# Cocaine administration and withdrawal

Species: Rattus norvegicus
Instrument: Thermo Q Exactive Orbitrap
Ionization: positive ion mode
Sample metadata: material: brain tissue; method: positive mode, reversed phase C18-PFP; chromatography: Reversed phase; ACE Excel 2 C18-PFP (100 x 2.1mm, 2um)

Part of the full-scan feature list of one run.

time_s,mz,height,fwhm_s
357,805.3,1.3e7,3
357,395.2,7.5e6,3
357,807.0,3.1e6,3
357,810.2,1.5e6,2
357,620.6,5.3e5,3
357,454.0,3.9e5,4
357,803.2,3.6e5,3
357,802.1,1.3e5,4
357,438.9,1.3e5,4
357,410.8,3.0e5,4
361,173.0,1.2e6,4
361,206.7,8.9e5,4
361,174.9,6.2e5,4
361,326.7,5.9e5,4
361,198.8,5.5e5,5
361,330.7,5.1e5,4
361,177.0,3.8e5,4
361,208.0,2.9e5,3
361,332.7,2.3e5,4
361,329.9,2.1e5,4
361,288.5,2.1e5,4
361,176.1,1.7e5,4
361,204.7,1.2e6,4
361,328.1,1.3e5,4
361,328.7,5.3e5,4
361,268.7,1.9e5,15
362,282.6,3.1e5,4
362,161.0,2.4e5,3
362,256.9,2.0e5,4
362,208.7,4.3e5,4
362,200.9,2.1e5,19
362,608.3,1.4e5,15
365,820.4,2.5e5,12
365,690.1,2.2e5,15
365,410.9,1.8e5,4
366,896.5,1.2e5,13
374,186.9,3.5e5,7
374,155.1,1.3e5,9
374,212.5,2.4e5,4
374,153.1,2.2e5,4
375,139.1,3.0e5,4
375,173.0,3.0e5,3
375,180.3,2.3e5,8
375,206.7,1.6e5,3
375,175.0,1.5e5,3
375,208.8,1.5e5,3
376,181.0,5.4e5,8
376,198.1,1.3e5,16
377,182.0,4.1e5,5
377,125.1,2.1e5,6
377,90.2,1.4e5,9
378,195.8,2.2e6,9
378,164.2,1.5e5,24
378,194.0,1.5e5,14
379,96.9,1.4e6,12
379,95.9,2.6e5,8
379,212.3,1.3e5,1
383,195.2,2.9e5,13
385,165.0,2.6e5,23
385,209.9,2.0e5,32
